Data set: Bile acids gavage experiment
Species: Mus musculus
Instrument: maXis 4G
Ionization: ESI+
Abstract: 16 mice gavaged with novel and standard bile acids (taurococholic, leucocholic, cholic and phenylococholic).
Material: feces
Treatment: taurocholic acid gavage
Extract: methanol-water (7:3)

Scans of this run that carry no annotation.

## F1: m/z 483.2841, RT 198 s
116.0723:9 120.0831:9 159.1156:15 169.1307:10 197.1305:19 212.1323:9 213.0885:9 251.1235:22 252.1253:11 253.1402:100 254.1420:16 296.1217:19 314.1364:12 481.2553:14

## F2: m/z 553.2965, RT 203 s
120.0847:67 156.0821:100 158.0907:79 171.1480:79 175.0885:90 201.1175:43 203.1686:43 209.0800:57 213.1216:43 228.1370:64 229.1239:90 279.1441:56 324.1467:57 388.1732:47

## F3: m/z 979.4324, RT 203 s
299.1194:21 300.1314:8 317.1318:65 501.2212:100 502.2191:22 503.2213:7 535.2084:7 542.2717:7 605.3404:12 607.2966:8 817.3503:9 870.8869:9 923.4391:11 924.4486:10

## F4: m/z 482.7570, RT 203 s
86.1018:9 116.0734:11 129.1014:13 136.0742:14 175.1219:10 187.1454:100 188.1468:10 213.1237:12 215.1388:80 225.0779:10 229.1591:14 321.1508:10 425.2128:27 480.2213:9

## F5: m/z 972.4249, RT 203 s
213.1219:8 240.0861:13 299.1199:12 300.1198:12 317.1346:60 319.1344:9 487.2001:100 487.2643:8 488.2030:21 535.2165:8 863.3593:12 865.3949:8 923.4811:10 972.4214:11

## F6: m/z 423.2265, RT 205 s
110.0762:28 116.0730:26 120.0840:40 141.0668:47 147.1159:61 158.0958:26 159.0933:56 166.0872:24 200.1402:26 211.1440:100 246.1782:44 254.1510:26 274.1191:30 302.1129:39

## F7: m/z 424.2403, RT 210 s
86.1031:13 100.0798:61 110.0740:9 118.0891:100 120.0857:22 128.0740:27 130.0911:12 136.0801:12 166.0868:9 169.1360:9 183.1146:9 193.0948:11 217.0949:11 231.1693:26

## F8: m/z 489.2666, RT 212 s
98.1001:25 101.0758:11 114.1037:11 116.0739:22 120.0851:58 136.0762:9 171.1496:11 199.1456:100 200.1417:13 201.1244:9 215.1178:10 227.1380:27 263.1415:20 341.0989:10

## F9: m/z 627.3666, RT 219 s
116.0762:15 222.0985:44 229.1526:17 245.1107:43 263.1391:91 264.1386:27 270.1829:49 335.1799:65 355.2656:17 363.1801:100 383.2622:18 510.2428:64 511.2468:22 625.3091:25

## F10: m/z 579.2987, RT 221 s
116.0757:12 120.0841:14 130.0903:11 176.0926:100 199.1815:12 217.1123:10 236.1249:12 237.1561:10 253.1549:13 263.1397:26 289.1751:62 290.1769:10 317.1681:13 323.1534:11

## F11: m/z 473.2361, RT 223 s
114.1058:54 131.1341:10 187.1437:18 211.1088:10 223.0711:15 255.1002:88 256.1015:12 297.1110:100 298.1123:21 315.1220:69 316.1260:11 325.1071:12 414.1884:27 473.2349:87

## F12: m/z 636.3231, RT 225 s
263.1382:100 293.1494:25 295.1624:20 323.1597:50 331.1847:22 341.1685:34 359.1773:18 377.1903:16 440.2155:29 470.2256:52 488.2364:19 555.2819:35 585.2919:45 621.3102:41

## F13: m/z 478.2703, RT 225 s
116.0743:37 120.0825:32 130.0510:14 142.1234:11 143.1206:9 157.0968:6 159.0908:7 180.1020:10 187.1429:100 188.1494:15 215.1396:21 216.1390:6 263.1373:19 354.2307:5

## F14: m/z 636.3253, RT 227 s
236.1147:13 263.1375:100 279.1335:15 293.1469:27 313.1736:19 323.1592:34 341.1664:23 349.1940:15 359.1869:15 377.1937:22 440.2132:28 470.2285:26 524.2559:19 555.2750:23

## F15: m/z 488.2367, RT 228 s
108.0478:9 110.0741:6 120.0824:10 122.0631:10 126.0579:15 138.0560:33 148.0401:6 166.0517:100 167.0538:9 170.1176:7 217.1327:11 251.1402:5 295.1645:14 488.2423:8

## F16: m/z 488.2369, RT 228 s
108.0483:11 110.0771:7 120.0836:15 122.0644:20 126.0568:9 137.0631:6 138.0573:35 148.0410:8 166.0522:100 167.0555:12 170.1182:10 217.1340:12 245.1306:9 295.1613:11

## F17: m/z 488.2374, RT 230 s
120.0831:13 122.0642:28 126.0566:19 136.0791:18 138.0570:23 166.0512:100 167.0563:16 183.1470:11 206.1192:10 242.1490:9 261.1241:11 263.1334:11 360.1447:10 488.2332:12

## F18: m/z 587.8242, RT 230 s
173.1289:12 180.1044:13 187.1447:100 211.1476:9 213.0928:12 215.1396:39 229.1326:12 232.1707:10 263.1376:16 300.1594:9 329.1517:10 344.1318:13 356.1547:10 585.3325:11

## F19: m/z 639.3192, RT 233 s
116.0745:36 136.0742:23 234.0986:22 236.1165:36 244.0814:54 263.1364:100 265.1531:24 293.1450:22 295.1676:23 313.1721:22 329.1635:26 341.1691:24 357.1660:34 456.2510:28

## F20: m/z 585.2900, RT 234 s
116.0720:7 120.0829:15 122.0634:13 126.0575:8 138.0566:19 156.0781:5 166.0510:100 167.0545:14 181.1026:9 251.1391:8 295.1638:30 323.1656:4 541.2629:4 585.2866:19

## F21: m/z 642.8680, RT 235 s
86.1001:15 136.0795:26 184.1073:20 185.1633:17 212.1027:68 279.1370:16 295.1373:100 312.1913:23 313.1517:33 378.2010:19 390.2113:25 408.2226:64 426.2359:35 589.2919:22

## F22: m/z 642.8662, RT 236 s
136.0716:17 184.1127:32 187.1462:25 195.0755:25 199.1087:19 212.1032:100 295.1402:81 296.1282:24 313.1468:24 390.2074:17 408.2223:55 409.2180:20 572.2703:22 642.8726:18

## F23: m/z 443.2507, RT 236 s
107.0537:30 120.0831:8 130.1259:20 133.1026:8 137.0632:26 206.1176:100 207.1210:11 250.1424:27 253.1524:6 267.1693:8 278.1770:17 279.1755:7 295.1979:15 296.2029:6

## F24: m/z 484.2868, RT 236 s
110.0762:18 156.0801:27 173.1309:18 180.1029:9 206.1186:100 207.1216:17 211.1440:11 277.1901:12 318.2154:26 319.1994:17 336.2320:17 438.2898:27 439.3005:11 482.2818:8

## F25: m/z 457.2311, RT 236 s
98.0671:5 107.0533:25 126.0958:24 136.0406:5 143.1211:10 144.1057:20 149.0632:6 206.1182:100 207.1212:10 291.1652:10 292.1530:12 309.1788:25 310.1879:6 457.2342:5

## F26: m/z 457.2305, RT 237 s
107.0543:22 120.0830:5 126.0938:33 134.0640:6 143.1212:13 144.1039:25 149.0600:7 175.1154:5 199.1430:5 206.1185:100 207.1197:25 291.1728:8 292.1480:6 309.1788:21

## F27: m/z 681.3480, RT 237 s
203.1214:100 204.1319:12 231.1166:32 263.1407:17 264.1373:10 304.1581:17 306.1156:9 345.1586:18 358.1292:10 417.2422:15 531.3271:9 661.3720:16 679.3637:10 681.3382:14

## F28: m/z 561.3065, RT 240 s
120.0845:100 169.0981:15 177.1002:24 184.0807:24 207.1111:31 235.1057:32 274.1210:50 275.1226:13 292.1291:27 293.1334:18 342.2076:15 411.2044:44 412.2025:14 559.3369:14

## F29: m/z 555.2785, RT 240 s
116.0764:12 120.0858:14 136.0421:100 137.0443:11 143.1111:8 148.0096:11 179.1128:9 180.1011:14 187.1420:9 246.1121:10 264.1240:12 265.1522:22 311.1740:13 511.2521:15

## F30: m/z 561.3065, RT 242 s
120.0837:100 177.1032:21 180.1051:18 184.0784:19 207.1116:40 217.0932:24 233.0770:42 235.1050:32 238.0691:18 274.1209:61 292.1309:71 411.2017:58 439.1939:18 484.3003:22
